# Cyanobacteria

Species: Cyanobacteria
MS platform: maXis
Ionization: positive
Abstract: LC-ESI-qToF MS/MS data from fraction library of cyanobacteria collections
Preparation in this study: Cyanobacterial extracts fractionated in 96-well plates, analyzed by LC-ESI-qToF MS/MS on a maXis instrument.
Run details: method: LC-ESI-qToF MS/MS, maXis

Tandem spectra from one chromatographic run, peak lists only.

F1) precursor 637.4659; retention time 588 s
moz:158.963 i:36
moz:226.952 i:26
moz:460.222 i:28
moz:473.236 i:37
moz:486.201 i:34
moz:504.249 i:25
moz:549.290 i:25
moz:550.284 i:25
moz:559.267 i:100
moz:560.276 i:52
moz:561.274 i:30
moz:587.260 i:68
moz:620.285 i:27
moz:635.458 i:26

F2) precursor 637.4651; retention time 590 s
moz:226.950 i:40
moz:362.925 i:46
moz:421.239 i:15
moz:430.913 i:29
moz:460.226 i:15
moz:500.214 i:13
moz:504.240 i:14
moz:549.285 i:19
moz:559.267 i:100
moz:560.272 i:42
moz:561.277 i:16
moz:587.267 i:19
moz:619.290 i:39
moz:620.301 i:13

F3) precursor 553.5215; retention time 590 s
moz:210.112 i:77
moz:224.140 i:61
moz:243.156 i:51
moz:249.153 i:56
moz:333.187 i:49
moz:358.296 i:68
moz:402.901 i:60
moz:480.867 i:71
moz:543.378 i:50
moz:546.004 i:55
moz:549.534 i:54
moz:551.294 i:50
moz:551.348 i:100
moz:551.637 i:71

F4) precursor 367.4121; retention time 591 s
moz:205.960 i:89
moz:215.129 i:73
moz:252.857 i:73
moz:254.086 i:71
moz:254.280 i:84
moz:254.895 i:98
moz:302.204 i:77
moz:319.056 i:75
moz:327.232 i:80
moz:346.164 i:75
moz:348.325 i:84
moz:350.956 i:82
moz:365.106 i:100
moz:365.135 i:71

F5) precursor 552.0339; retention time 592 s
moz:185.889 i:67
moz:200.948 i:84
moz:207.101 i:79
moz:226.254 i:83
moz:282.311 i:100
moz:289.240 i:75
moz:302.207 i:100
moz:333.201 i:73
moz:385.875 i:73
moz:482.264 i:68
moz:491.387 i:71
moz:505.790 i:73
moz:508.548 i:94
moz:548.322 i:81

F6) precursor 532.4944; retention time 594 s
moz:162.943 i:23
moz:166.164 i:18
moz:191.181 i:15
moz:226.956 i:16
moz:254.153 i:15
moz:301.136 i:16
moz:362.922 i:18
moz:469.804 i:17
moz:529.412 i:19
moz:529.816 i:23
moz:529.870 i:29
moz:530.394 i:21
moz:530.525 i:100
moz:530.893 i:33

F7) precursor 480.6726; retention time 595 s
moz:90.977 i:58
moz:226.953 i:63
moz:228.231 i:73
moz:256.261 i:63
moz:257.264 i:57
moz:270.326 i:66
moz:341.148 i:100
moz:346.305 i:59
moz:390.281 i:52
moz:413.268 i:56
moz:420.751 i:56
moz:428.249 i:52
moz:460.485 i:57
moz:477.409 i:56

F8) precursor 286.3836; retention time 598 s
moz:93.993 i:46
moz:117.072 i:45
moz:135.116 i:42
moz:141.125 i:42
moz:158.118 i:42
moz:171.034 i:43
moz:180.963 i:38
moz:201.202 i:42
moz:205.190 i:77
moz:220.934 i:100
moz:265.039 i:40
moz:268.305 i:45
moz:284.297 i:95
moz:284.333 i:44

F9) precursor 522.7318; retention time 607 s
moz:184.887 i:30
moz:214.158 i:25
moz:270.314 i:58
moz:271.323 i:37
moz:320.864 i:50
moz:388.853 i:27
moz:456.837 i:25
moz:511.898 i:26
moz:519.441 i:24
moz:520.582 i:100

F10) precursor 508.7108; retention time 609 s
moz:158.970 i:74
moz:200.954 i:67
moz:226.948 i:100
moz:257.271 i:75
moz:284.301 i:68
moz:297.319 i:67
moz:320.728 i:71
moz:373.158 i:67
moz:439.154 i:100
moz:483.991 i:74
moz:497.252 i:78
moz:498.553 i:68
moz:504.815 i:68
moz:506.553 i:88

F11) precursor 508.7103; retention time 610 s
moz:102.094 i:33
moz:184.892 i:39
moz:226.952 i:100
moz:270.324 i:33
moz:271.308 i:33
moz:276.154 i:53
moz:287.793 i:34
moz:371.158 i:76
moz:392.954 i:40
moz:440.152 i:38
moz:475.372 i:35
moz:477.291 i:37
moz:494.209 i:44
moz:506.570 i:86

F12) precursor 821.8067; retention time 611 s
moz:158.960 i:29
moz:226.948 i:100
moz:227.964 i:39
moz:252.871 i:35
moz:306.909 i:40
moz:344.862 i:32
moz:351.168 i:32
moz:479.380 i:30
moz:492.879 i:33
moz:494.559 i:38
moz:535.561 i:31
moz:537.580 i:38
moz:642.838 i:34
moz:783.429 i:33

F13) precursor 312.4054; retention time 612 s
moz:158.966 i:93
moz:159.962 i:69
moz:184.884 i:65
moz:226.945 i:100
moz:310.120 i:65
moz:310.313 i:84

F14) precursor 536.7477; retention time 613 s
moz:132.992 i:3
moz:200.959 i:4
moz:262.928 i:4
moz:265.977 i:4
moz:275.093 i:4
moz:281.937 i:3
moz:316.799 i:3
moz:326.372 i:4
moz:401.795 i:3
moz:460.250 i:3
moz:495.299 i:100
moz:496.303 i:50
moz:497.304 i:9
moz:535.111 i:4

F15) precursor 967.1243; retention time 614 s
moz:224.047 i:5
moz:226.952 i:17
moz:227.957 i:5
moz:294.946 i:5
moz:302.114 i:5
moz:320.862 i:5
moz:419.678 i:6
moz:494.564 i:100
moz:495.300 i:40
moz:495.569 i:59
moz:496.304 i:13
moz:496.576 i:5
moz:497.572 i:5
moz:690.824 i:5

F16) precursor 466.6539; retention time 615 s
moz:214.260 i:47
moz:219.800 i:58
moz:224.062 i:45
moz:226.945 i:42
moz:242.284 i:100
moz:243.290 i:50
moz:356.100 i:59
moz:383.128 i:44
moz:393.270 i:52
moz:423.301 i:48
moz:427.775 i:60
moz:428.924 i:51
moz:436.219 i:58
moz:463.774 i:61

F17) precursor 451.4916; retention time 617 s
moz:185.884 i:42
moz:226.949 i:41
moz:261.259 i:44
moz:270.980 i:60
moz:303.201 i:62
moz:323.220 i:60
moz:345.169 i:46
moz:381.335 i:44
moz:383.023 i:59
moz:413.264 i:100
moz:419.226 i:39
moz:449.261 i:40

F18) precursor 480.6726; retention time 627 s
moz:146.082 i:70
moz:184.046 i:59
moz:226.949 i:84
moz:242.279 i:100
moz:256.300 i:60
moz:279.756 i:60
moz:343.128 i:60
moz:370.329 i:97
moz:371.154 i:59
moz:380.959 i:60
moz:410.662 i:73
moz:461.322 i:78
moz:465.344 i:66
moz:477.435 i:69

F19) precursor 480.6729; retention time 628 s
moz:208.946 i:56
moz:226.963 i:64
moz:271.321 i:55
moz:283.322 i:54
moz:335.253 i:60
moz:369.971 i:59
moz:371.337 i:71
moz:380.694 i:55
moz:399.183 i:69
moz:408.962 i:56
moz:439.246 i:59
moz:450.742 i:62
moz:478.366 i:100
moz:478.529 i:90

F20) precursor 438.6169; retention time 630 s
moz:184.887 i:57
moz:204.891 i:54
moz:235.129 i:61
moz:245.879 i:70
moz:282.311 i:58
moz:301.174 i:60
moz:320.864 i:54
moz:328.922 i:99
moz:353.245 i:54
moz:371.160 i:100
moz:372.993 i:70
moz:406.222 i:54
moz:428.245 i:58
moz:436.278 i:67

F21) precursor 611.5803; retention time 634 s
moz:214.152 i:47
moz:320.863 i:57
moz:336.927 i:55
moz:404.919 i:42
moz:430.909 i:55
moz:447.892 i:47
moz:472.903 i:56
moz:518.316 i:38
moz:584.766 i:44
moz:600.927 i:60
moz:609.329 i:46
moz:609.453 i:93
moz:609.944 i:100
moz:610.042 i:62

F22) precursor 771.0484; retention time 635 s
moz:109.869 i:10
moz:158.964 i:20
moz:226.951 i:100
moz:227.949 i:12
moz:236.149 i:11
moz:276.786 i:9
moz:294.936 i:15
moz:309.168 i:10
moz:362.924 i:31
moz:430.914 i:30
moz:498.902 i:24
moz:500.916 i:10
moz:566.890 i:38
moz:634.890 i:13

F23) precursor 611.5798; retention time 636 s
moz:124.085 i:78
moz:226.952 i:75
moz:252.146 i:87
moz:253.877 i:77
moz:257.111 i:90
moz:336.928 i:72
moz:441.903 i:92
moz:498.914 i:100
moz:507.299 i:85
moz:552.426 i:87
moz:566.303 i:93
moz:599.713 i:77
moz:608.650 i:95
moz:609.966 i:85

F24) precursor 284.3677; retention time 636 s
moz:107.880 i:73
moz:127.149 i:85
moz:143.148 i:64
moz:217.089 i:95
moz:229.142 i:100
moz:268.294 i:67
moz:282.279 i:82

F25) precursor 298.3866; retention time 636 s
moz:81.982 i:43
moz:90.976 i:35
moz:98.096 i:29
moz:178.108 i:30
moz:184.886 i:100
moz:190.901 i:34
moz:195.096 i:48
moz:218.278 i:37
moz:227.951 i:32
moz:252.883 i:67
moz:272.135 i:29

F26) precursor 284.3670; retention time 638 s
moz:127.149 i:69
moz:140.155 i:83
moz:141.163 i:92
moz:178.113 i:73
moz:215.053 i:90
moz:215.123 i:71
moz:221.032 i:71
moz:255.312 i:81
moz:261.908 i:100
moz:268.298 i:67
moz:276.286 i:83
moz:282.144 i:79

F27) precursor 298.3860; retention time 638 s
moz:92.977 i:60
moz:117.963 i:79
moz:169.155 i:53
moz:184.808 i:67
moz:184.884 i:49
moz:195.163 i:59
moz:230.977 i:69
moz:241.070 i:60
moz:254.169 i:53
moz:257.245 i:51
moz:258.277 i:100
moz:276.888 i:52
moz:296.164 i:60
moz:296.296 i:65

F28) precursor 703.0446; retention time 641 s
moz:146.072 i:10
moz:158.963 i:28
moz:226.951 i:100
moz:362.342 i:18
moz:362.926 i:50
moz:430.915 i:94
moz:494.554 i:10
moz:498.906 i:16
moz:522.123 i:10
moz:563.834 i:12
moz:566.890 i:28
moz:634.871 i:10
moz:698.994 i:13
moz:701.387 i:11

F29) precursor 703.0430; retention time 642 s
moz:187.897 i:8
moz:226.952 i:72
moz:227.957 i:8
moz:242.924 i:8
moz:252.874 i:8
moz:287.311 i:8
moz:308.829 i:10
moz:325.194 i:9
moz:362.927 i:28
moz:430.912 i:100
moz:466.254 i:10
moz:469.918 i:8
moz:494.561 i:14
moz:566.880 i:16

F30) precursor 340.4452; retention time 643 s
moz:109.117 i:10
moz:135.004 i:19
moz:141.014 i:9
moz:163.149 i:9
moz:167.140 i:10
moz:226.224 i:11
moz:226.955 i:16
moz:298.308 i:10
moz:301.001 i:10
moz:303.299 i:18
moz:304.307 i:24
moz:321.315 i:25
moz:338.298 i:9
moz:338.342 i:100

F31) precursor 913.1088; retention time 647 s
moz:158.963 i:10
moz:226.950 i:17
moz:362.928 i:14
moz:439.150 i:8
moz:494.565 i:100
moz:495.565 i:38
moz:498.910 i:10
moz:511.295 i:8
moz:522.603 i:8
moz:593.704 i:7
moz:721.772 i:7
moz:805.005 i:6
moz:910.654 i:7
moz:911.603 i:11

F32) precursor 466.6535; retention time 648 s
moz:57.933 i:23
moz:158.962 i:37
moz:175.009 i:25
moz:214.248 i:24
moz:226.952 i:100
moz:243.287 i:24
moz:265.959 i:33
moz:306.132 i:27
moz:391.473 i:23
moz:401.851 i:28
moz:427.224 i:27
moz:463.783 i:48
moz:463.843 i:29
moz:464.522 i:24

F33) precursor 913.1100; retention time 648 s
moz:158.964 i:7
moz:226.951 i:24
moz:288.919 i:7
moz:362.930 i:7
moz:369.160 i:8
moz:420.897 i:10
moz:430.916 i:8
moz:436.989 i:8
moz:438.508 i:7
moz:494.565 i:100
moz:495.571 i:35
moz:496.573 i:9
moz:625.338 i:8
moz:909.632 i:13

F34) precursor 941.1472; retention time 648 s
moz:226.886 i:13
moz:226.951 i:80
moz:260.935 i:12
moz:430.907 i:27
moz:438.499 i:18
moz:459.875 i:15
moz:494.564 i:35
moz:495.577 i:19
moz:498.912 i:23
moz:522.598 i:100
moz:523.599 i:28
moz:524.601 i:23
moz:838.865 i:14
moz:939.630 i:13

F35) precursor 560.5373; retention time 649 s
moz:140.124 i:15
moz:149.093 i:21
moz:158.962 i:36
moz:171.065 i:15
moz:193.080 i:15
moz:221.923 i:14
moz:226.949 i:35
moz:227.951 i:23
moz:362.924 i:37
moz:430.911 i:27
moz:491.144 i:15
moz:500.371 i:14
moz:558.467 i:18
moz:558.558 i:100

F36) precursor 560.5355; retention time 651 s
moz:226.953 i:23
moz:247.125 i:13
moz:294.110 i:14
moz:320.860 i:13
moz:336.934 i:12
moz:349.377 i:13
moz:351.810 i:14
moz:487.376 i:14
moz:517.948 i:16
moz:529.312 i:14
moz:538.669 i:16
moz:557.564 i:21
moz:558.558 i:100
moz:558.666 i:13

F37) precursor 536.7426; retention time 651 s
moz:265.961 i:99
moz:268.311 i:67
moz:285.331 i:78
moz:336.792 i:67
moz:404.928 i:67
moz:406.310 i:68
moz:410.431 i:72
moz:428.854 i:83
moz:453.797 i:93
moz:471.793 i:77
moz:478.531 i:65
moz:493.523 i:65
moz:527.579 i:68
moz:534.597 i:100

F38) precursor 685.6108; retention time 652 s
moz:140.066 i:19
moz:158.962 i:30
moz:226.950 i:100
moz:294.939 i:21
moz:335.227 i:22
moz:341.342 i:19
moz:362.923 i:26
moz:411.124 i:21
moz:430.910 i:56
moz:454.268 i:22
moz:681.630 i:20
moz:683.436 i:63
moz:683.637 i:22
moz:685.604 i:24

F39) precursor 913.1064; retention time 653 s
moz:129.853 i:9
moz:216.924 i:10
moz:226.951 i:17
moz:264.181 i:11
moz:306.895 i:13
moz:352.897 i:10
moz:375.263 i:10
moz:438.496 i:9
moz:463.843 i:12
moz:494.564 i:100
moz:494.709 i:10
moz:495.566 i:43
moz:496.571 i:14
moz:523.608 i:13

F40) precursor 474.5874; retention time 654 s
moz:110.925 i:39
moz:200.952 i:100
moz:226.967 i:39
moz:237.138 i:45
moz:270.980 i:54
moz:277.229 i:35
moz:299.326 i:35
moz:353.170 i:36
moz:359.876 i:45
moz:389.048 i:42
moz:402.402 i:45
moz:471.334 i:56
moz:472.323 i:62
moz:472.493 i:96

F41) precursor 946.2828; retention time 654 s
moz:226.951 i:42
moz:294.946 i:8
moz:325.320 i:9
moz:336.930 i:12
moz:440.962 i:8
moz:442.869 i:11
moz:494.565 i:100
moz:495.568 i:38
moz:496.572 i:15
moz:498.892 i:10
moz:501.940 i:9
moz:522.597 i:32
moz:523.599 i:11
moz:524.601 i:16

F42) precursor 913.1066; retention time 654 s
moz:158.959 i:11
moz:191.982 i:11
moz:226.953 i:20
moz:430.912 i:16
moz:439.501 i:10
moz:446.394 i:10
moz:494.563 i:100
moz:495.569 i:52
moz:522.155 i:9
moz:522.589 i:21
moz:592.804 i:11
moz:710.501 i:11
moz:765.815 i:11
moz:909.630 i:13

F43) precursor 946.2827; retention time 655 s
moz:158.962 i:7
moz:226.951 i:11
moz:265.957 i:8
moz:303.183 i:6
moz:438.501 i:14
moz:494.564 i:100
moz:495.569 i:43
moz:496.571 i:16
moz:498.899 i:8
moz:522.590 i:15
moz:523.601 i:16
moz:524.605 i:7
moz:608.883 i:5
moz:812.855 i:5

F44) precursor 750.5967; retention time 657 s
moz:226.951 i:21
moz:308.902 i:8
moz:483.799 i:8
moz:543.965 i:8
moz:655.315 i:11
moz:702.854 i:10
moz:709.381 i:100
moz:710.387 i:31
moz:711.383 i:47
moz:712.388 i:34
moz:713.388 i:15
moz:746.846 i:13
moz:747.843 i:13
moz:748.854 i:10

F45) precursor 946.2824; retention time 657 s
moz:158.961 i:8
moz:226.952 i:34
moz:348.790 i:9
moz:438.508 i:13
moz:439.511 i:13
moz:439.826 i:9
moz:488.863 i:8
moz:494.565 i:100
moz:495.567 i:48
moz:496.579 i:8
moz:522.596 i:39
moz:523.600 i:17
moz:631.823 i:9
moz:838.802 i:9

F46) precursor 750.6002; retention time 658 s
moz:226.952 i:11
moz:362.931 i:13
moz:388.848 i:10
moz:447.894 i:13
moz:669.360 i:12
moz:693.332 i:11
moz:709.381 i:100
moz:710.388 i:28
moz:711.379 i:43
moz:712.384 i:27
moz:713.382 i:10
moz:746.853 i:26
moz:747.853 i:30
moz:748.851 i:12

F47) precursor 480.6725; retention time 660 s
moz:90.974 i:45
moz:181.229 i:49
moz:239.097 i:43
moz:242.924 i:50
moz:248.975 i:43
moz:255.287 i:50
moz:256.256 i:47
moz:343.130 i:43
moz:411.151 i:53
moz:441.298 i:100
moz:442.301 i:74
moz:452.490 i:45
moz:455.933 i:53
moz:478.311 i:58

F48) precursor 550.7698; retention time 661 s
moz:112.143 i:45
moz:194.144 i:41
moz:195.038 i:53
moz:226.952 i:58
moz:265.963 i:39
moz:299.350 i:39
moz:340.358 i:100
moz:420.894 i:46
moz:448.979 i:46
moz:494.588 i:43
moz:498.909 i:44
moz:547.486 i:40
moz:548.327 i:40
moz:548.569 i:45

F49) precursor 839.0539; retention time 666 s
moz:158.965 i:12
moz:178.924 i:9
moz:226.951 i:100
moz:228.976 i:7
moz:294.935 i:14
moz:329.240 i:8
moz:362.923 i:20
moz:430.913 i:11
moz:466.336 i:7
moz:498.900 i:11
moz:566.886 i:51
moz:693.452 i:7
moz:702.870 i:23
moz:770.847 i:7

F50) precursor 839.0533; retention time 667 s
moz:158.963 i:11
moz:226.951 i:100
moz:227.955 i:11
moz:294.941 i:12
moz:362.925 i:16
moz:430.911 i:17
moz:431.942 i:8
moz:498.904 i:15
moz:566.893 i:34
moz:611.573 i:8
moz:634.882 i:15
moz:702.864 i:20
moz:703.872 i:12
moz:704.876 i:10

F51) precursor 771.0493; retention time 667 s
moz:158.966 i:24
moz:211.100 i:10
moz:226.951 i:100
moz:294.941 i:10
moz:362.933 i:17
moz:430.918 i:46
moz:442.853 i:11
moz:494.569 i:12
moz:498.906 i:38
moz:501.477 i:8
moz:522.578 i:9
moz:566.887 i:32
moz:634.872 i:29
moz:702.867 i:11

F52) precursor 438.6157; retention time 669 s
moz:110.843 i:35
moz:119.874 i:34
moz:120.118 i:48
moz:214.250 i:100
moz:215.254 i:70
moz:242.286 i:35
moz:243.287 i:34
moz:302.176 i:35
moz:311.274 i:32
moz:317.129 i:34
moz:358.085 i:31
moz:368.361 i:34
moz:371.164 i:53
moz:436.232 i:33

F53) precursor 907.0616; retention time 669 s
moz:158.962 i:21
moz:200.950 i:11
moz:226.952 i:100
moz:265.962 i:13
moz:362.923 i:44
moz:430.912 i:29
moz:494.558 i:19
moz:498.900 i:11
moz:522.594 i:12
moz:634.884 i:31
moz:702.868 i:12
moz:703.884 i:11
moz:770.853 i:11
moz:903.549 i:11

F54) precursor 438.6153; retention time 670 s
moz:214.254 i:100
moz:227.287 i:42
moz:237.000 i:30
moz:272.972 i:35
moz:301.172 i:35
moz:303.141 i:32
moz:322.848 i:37
moz:343.146 i:38
moz:363.394 i:35
moz:371.158 i:30
moz:372.158 i:63
moz:373.174 i:32
moz:409.288 i:38
moz:428.792 i:37

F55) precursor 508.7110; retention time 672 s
moz:165.053 i:39
moz:226.954 i:75
moz:253.117 i:39
moz:256.298 i:73
moz:268.301 i:39
moz:307.812 i:39
moz:363.782 i:36
moz:371.167 i:59
moz:416.765 i:38
moz:468.469 i:37
moz:470.271 i:45
moz:488.531 i:46
moz:495.077 i:41
moz:506.531 i:100

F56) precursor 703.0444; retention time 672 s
moz:158.963 i:43
moz:226.952 i:100
moz:265.966 i:10
moz:282.315 i:10
moz:300.894 i:11
moz:362.926 i:44
moz:430.915 i:71
moz:431.907 i:12
moz:498.906 i:19
moz:506.372 i:9
moz:566.881 i:19
moz:567.022 i:10
moz:669.479 i:12
moz:701.397 i:14

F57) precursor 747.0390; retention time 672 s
moz:226.949 i:28
moz:320.878 i:9
moz:422.774 i:9
moz:494.563 i:14
moz:495.570 i:10
moz:523.593 i:9
moz:540.880 i:9
moz:670.925 i:9
moz:679.964 i:9
moz:694.343 i:9
moz:709.380 i:100
moz:710.384 i:28
moz:711.377 i:23
moz:744.839 i:12

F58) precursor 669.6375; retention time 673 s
moz:158.964 i:63
moz:200.954 i:24
moz:226.951 i:100
moz:294.935 i:25
moz:347.187 i:21
moz:362.922 i:50
moz:430.909 i:58
moz:498.909 i:21
moz:500.910 i:25
moz:507.143 i:24
moz:640.441 i:21
moz:667.397 i:29
moz:667.498 i:24
moz:669.640 i:27

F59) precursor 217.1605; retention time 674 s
moz:118.979 i:68
moz:126.974 i:70
moz:133.150 i:57
moz:160.023 i:95
moz:172.110 i:76
moz:199.127 i:73
moz:215.092 i:44
moz:215.124 i:100

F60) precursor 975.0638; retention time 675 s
moz:226.951 i:100
moz:352.901 i:11
moz:362.926 i:26
moz:409.170 i:11
moz:430.918 i:19
moz:439.506 i:14
moz:522.594 i:12
moz:523.596 i:19
moz:566.895 i:12
moz:702.873 i:26
moz:703.879 i:11
moz:770.849 i:20
moz:838.840 i:23
moz:906.832 i:13

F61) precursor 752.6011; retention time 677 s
moz:158.963 i:13
moz:226.955 i:17
moz:263.118 i:9
moz:430.913 i:13
moz:494.530 i:10
moz:494.566 i:9
moz:545.344 i:9
moz:669.480 i:11
moz:694.349 i:10
moz:709.382 i:100
moz:710.382 i:56
moz:711.378 i:78
moz:712.384 i:52
moz:713.390 i:15

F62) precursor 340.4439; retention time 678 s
moz:102.092 i:76
moz:107.088 i:79
moz:177.090 i:56
moz:187.131 i:63
moz:215.175 i:59
moz:217.100 i:63
moz:218.863 i:73
moz:230.847 i:63
moz:264.278 i:86
moz:265.263 i:53
moz:310.765 i:54
moz:338.341 i:100

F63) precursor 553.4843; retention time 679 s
moz:229.157 i:5
moz:256.261 i:6
moz:353.899 i:5
moz:441.215 i:13
moz:442.216 i:5
moz:497.281 i:100
moz:498.281 i:38
moz:499.280 i:13
moz:509.466 i:5
moz:518.324 i:5
moz:550.625 i:25
moz:551.050 i:5
moz:551.352 i:7
moz:551.627 i:17

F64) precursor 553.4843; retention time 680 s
moz:158.962 i:3
moz:226.949 i:4
moz:441.215 i:6
moz:497.279 i:100
moz:498.279 i:26
moz:499.287 i:5
moz:516.555 i:2
moz:550.628 i:18
moz:550.705 i:3
moz:551.357 i:9
moz:551.556 i:3
moz:551.593 i:6
moz:551.629 i:12

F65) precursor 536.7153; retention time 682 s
moz:67.050 i:23
moz:226.957 i:31
moz:284.295 i:100
moz:284.324 i:42
moz:294.936 i:25
moz:434.887 i:25
moz:457.854 i:26
moz:477.331 i:23
moz:494.527 i:67
moz:520.578 i:44
moz:533.850 i:24
moz:534.400 i:23
moz:534.555 i:59
moz:534.596 i:40

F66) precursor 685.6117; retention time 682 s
moz:149.072 i:23
moz:226.951 i:40
moz:243.163 i:24
moz:320.864 i:23
moz:362.922 i:33
moz:385.176 i:25
moz:417.907 i:27
moz:490.241 i:22
moz:498.898 i:22
moz:597.332 i:25
moz:604.732 i:22
moz:650.910 i:26
moz:683.432 i:100
moz:683.642 i:39

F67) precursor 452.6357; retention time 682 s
moz:214.243 i:46
moz:226.976 i:45
moz:228.263 i:100
moz:230.252 i:38
moz:242.278 i:43
moz:252.278 i:51
moz:252.873 i:54
moz:259.020 i:49
moz:305.933 i:40
moz:315.148 i:43
moz:320.857 i:47
moz:335.184 i:45
moz:409.010 i:40
moz:450.347 i:46

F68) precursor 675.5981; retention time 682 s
moz:119.087 i:31
moz:158.962 i:50
moz:203.066 i:33
moz:226.948 i:100
moz:265.957 i:37
moz:300.967 i:33
moz:340.160 i:35
moz:340.358 i:37
moz:419.201 i:31
moz:439.217 i:31
moz:468.900 i:34
moz:472.901 i:31
moz:640.958 i:36
moz:642.929 i:31

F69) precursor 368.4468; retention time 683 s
moz:107.971 i:4
moz:113.022 i:4
moz:209.156 i:4
moz:282.316 i:100
moz:283.318 i:23
moz:298.147 i:5
moz:301.174 i:8
moz:308.330 i:14
moz:309.330 i:7
moz:326.342 i:67
moz:327.348 i:14
moz:340.990 i:4
moz:362.800 i:4
moz:366.370 i:6

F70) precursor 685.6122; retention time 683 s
moz:158.963 i:22
moz:196.997 i:20
moz:226.951 i:33
moz:270.981 i:24
moz:441.297 i:23
moz:465.207 i:21
moz:550.916 i:20
moz:584.496 i:22
moz:618.545 i:22
moz:619.510 i:38
moz:672.911 i:21
moz:682.459 i:21
moz:683.436 i:100
moz:683.495 i:20

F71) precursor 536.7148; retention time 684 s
moz:184.891 i:27
moz:200.954 i:33
moz:256.264 i:31
moz:265.959 i:41
moz:284.294 i:100
moz:284.330 i:26
moz:285.345 i:27
moz:286.314 i:31
moz:426.801 i:32
moz:475.451 i:26
moz:493.210 i:26
moz:494.533 i:25
moz:518.561 i:25
moz:534.560 i:35

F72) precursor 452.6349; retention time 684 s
moz:180.982 i:55
moz:184.889 i:100
moz:189.047 i:46
moz:239.158 i:68
moz:254.277 i:78
moz:261.030 i:47
moz:283.315 i:45
moz:299.305 i:56
moz:310.145 i:48
moz:334.314 i:47
moz:362.948 i:52
moz:385.169 i:67
moz:450.255 i:45
moz:450.330 i:45

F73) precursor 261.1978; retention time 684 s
moz:94.068 i:74
moz:130.091 i:66
moz:148.114 i:67
moz:162.126 i:100
moz:180.985 i:72
moz:190.901 i:67
moz:190.983 i:67
moz:203.064 i:60
moz:218.148 i:64
moz:259.112 i:78
moz:259.158 i:64
moz:259.209 i:78

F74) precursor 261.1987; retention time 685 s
moz:89.869 i:27
moz:123.107 i:30
moz:159.158 i:39
moz:179.785 i:26
moz:190.980 i:59
moz:220.222 i:36
moz:235.132 i:39
moz:245.149 i:31
moz:258.271 i:29
moz:259.026 i:33
moz:259.121 i:100
moz:259.150 i:60
moz:259.282 i:30

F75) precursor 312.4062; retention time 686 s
moz:107.967 i:49
moz:154.155 i:42
moz:158.964 i:100
moz:198.953 i:44
moz:203.117 i:50
moz:225.139 i:50
moz:239.121 i:39
moz:247.128 i:47
moz:272.844 i:47
moz:279.270 i:56
moz:294.167 i:39
moz:296.299 i:58
moz:310.133 i:76
moz:310.208 i:43

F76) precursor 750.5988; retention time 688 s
moz:158.964 i:7
moz:226.950 i:24
moz:494.561 i:10
moz:495.569 i:7
moz:522.599 i:12
moz:709.380 i:100
moz:710.187 i:9
moz:710.383 i:54
moz:711.382 i:53
moz:712.386 i:17
moz:713.386 i:7
moz:746.845 i:31
moz:747.851 i:13
moz:748.857 i:7

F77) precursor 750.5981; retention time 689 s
moz:158.961 i:7
moz:226.952 i:27
moz:362.917 i:9
moz:430.913 i:11
moz:566.902 i:8
moz:634.869 i:10
moz:709.378 i:100
moz:710.384 i:42
moz:711.376 i:65
moz:712.388 i:38
moz:713.384 i:8
moz:746.844 i:20
moz:747.847 i:28
moz:748.848 i:9

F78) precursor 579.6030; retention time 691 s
moz:238.257 i:50
moz:243.948 i:53
moz:254.289 i:45
moz:285.298 i:50
moz:321.867 i:46
moz:338.389 i:54
moz:381.316 i:46
moz:390.336 i:49
moz:441.300 i:100
moz:446.809 i:45
moz:492.560 i:85
moz:514.377 i:46
moz:536.576 i:100
moz:576.387 i:47

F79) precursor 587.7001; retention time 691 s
moz:122.096 i:50
moz:222.104 i:57
moz:226.953 i:60
moz:282.328 i:52
moz:284.955 i:57
moz:364.681 i:48
moz:430.915 i:57
moz:453.143 i:60
moz:518.333 i:56
moz:547.362 i:57
moz:584.369 i:53
moz:584.539 i:58
moz:584.858 i:53
moz:585.400 i:100

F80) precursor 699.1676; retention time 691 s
moz:158.965 i:25
moz:226.950 i:100
moz:242.927 i:12
moz:294.946 i:16
moz:311.300 i:14
moz:362.925 i:30
moz:430.914 i:59
moz:498.907 i:22
moz:566.888 i:63
moz:634.868 i:18
moz:670.476 i:12
moz:697.019 i:11
moz:697.451 i:15
moz:699.159 i:11

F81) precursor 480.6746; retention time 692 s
moz:140.957 i:62
moz:178.153 i:64
moz:193.161 i:58
moz:226.256 i:59
moz:229.235 i:70
moz:277.912 i:58
moz:282.307 i:59
moz:284.297 i:67
moz:441.286 i:62
moz:455.094 i:58
moz:477.474 i:59
moz:477.787 i:100
moz:478.265 i:78
moz:478.500 i:72

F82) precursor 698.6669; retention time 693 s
moz:114.033 i:8
moz:158.961 i:13
moz:226.951 i:100
moz:254.248 i:7
moz:294.935 i:10
moz:362.925 i:29
moz:430.916 i:44
moz:493.674 i:7
moz:498.894 i:10
moz:563.880 i:7
moz:566.885 i:17
moz:629.224 i:7
moz:634.870 i:14
moz:697.098 i:9

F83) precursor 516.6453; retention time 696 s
moz:135.049 i:31
moz:158.964 i:33
moz:226.227 i:30
moz:226.952 i:82
moz:242.840 i:30
moz:242.923 i:35
moz:243.938 i:75
moz:247.126 i:30
moz:389.311 i:35
moz:473.384 i:29
moz:482.291 i:29
moz:513.417 i:54
moz:514.490 i:35
moz:514.541 i:100

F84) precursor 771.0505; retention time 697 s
moz:158.965 i:19
moz:200.954 i:10
moz:226.951 i:100
moz:270.333 i:10
moz:362.922 i:31
moz:430.912 i:60
moz:498.903 i:45
moz:499.907 i:8
moz:522.588 i:12
moz:565.437 i:9
moz:566.887 i:31
moz:567.056 i:8
moz:634.873 i:14
moz:702.861 i:17

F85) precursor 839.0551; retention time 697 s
moz:158.963 i:52
moz:226.952 i:100
moz:227.954 i:15
moz:362.929 i:38
moz:430.915 i:39
moz:431.914 i:17
moz:498.902 i:24
moz:566.896 i:40
moz:634.883 i:16
moz:702.864 i:51
moz:703.863 i:12
moz:711.297 i:12
moz:770.847 i:20
moz:836.891 i:14

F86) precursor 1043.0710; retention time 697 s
moz:156.997 i:12
moz:158.965 i:15
moz:226.951 i:100
moz:294.938 i:13
moz:296.956 i:11
moz:362.924 i:21
moz:364.931 i:11
moz:430.917 i:32
moz:498.901 i:12
moz:566.887 i:14
moz:770.851 i:13
moz:906.832 i:36
moz:907.834 i:12
moz:974.808 i:12

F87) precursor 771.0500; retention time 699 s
moz:158.964 i:30
moz:226.951 i:100
moz:227.957 i:14
moz:362.926 i:21
moz:430.915 i:36
moz:493.069 i:7
moz:498.905 i:23
moz:499.905 i:10
moz:504.212 i:7
moz:522.592 i:11
moz:566.884 i:21
moz:634.742 i:7
moz:634.877 i:16
moz:702.874 i:9

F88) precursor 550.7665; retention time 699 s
moz:158.970 i:68
moz:176.157 i:72
moz:220.119 i:63
moz:228.237 i:60
moz:264.101 i:77
moz:283.320 i:61
moz:296.291 i:73
moz:351.273 i:65
moz:481.267 i:93
moz:491.313 i:64
moz:547.384 i:63
moz:548.528 i:73
moz:548.607 i:100
moz:548.831 i:63

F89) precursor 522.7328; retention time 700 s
moz:270.315 i:100
moz:520.580 i:28

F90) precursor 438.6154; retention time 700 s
moz:136.079 i:73
moz:209.078 i:70
moz:227.957 i:64
moz:242.285 i:100
moz:315.162 i:73
moz:354.974 i:71
moz:362.928 i:70
moz:369.156 i:75
moz:371.164 i:98
moz:371.200 i:71
moz:375.178 i:71
moz:377.951 i:64
moz:392.994 i:66
moz:436.714 i:71

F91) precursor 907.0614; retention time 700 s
moz:108.087 i:13
moz:154.162 i:11
moz:158.965 i:22
moz:226.953 i:100
moz:273.192 i:12
moz:292.984 i:13
moz:294.942 i:16
moz:362.926 i:48
moz:430.915 i:24
moz:566.886 i:38
moz:631.237 i:12
moz:634.878 i:35
moz:702.865 i:31
moz:770.842 i:24
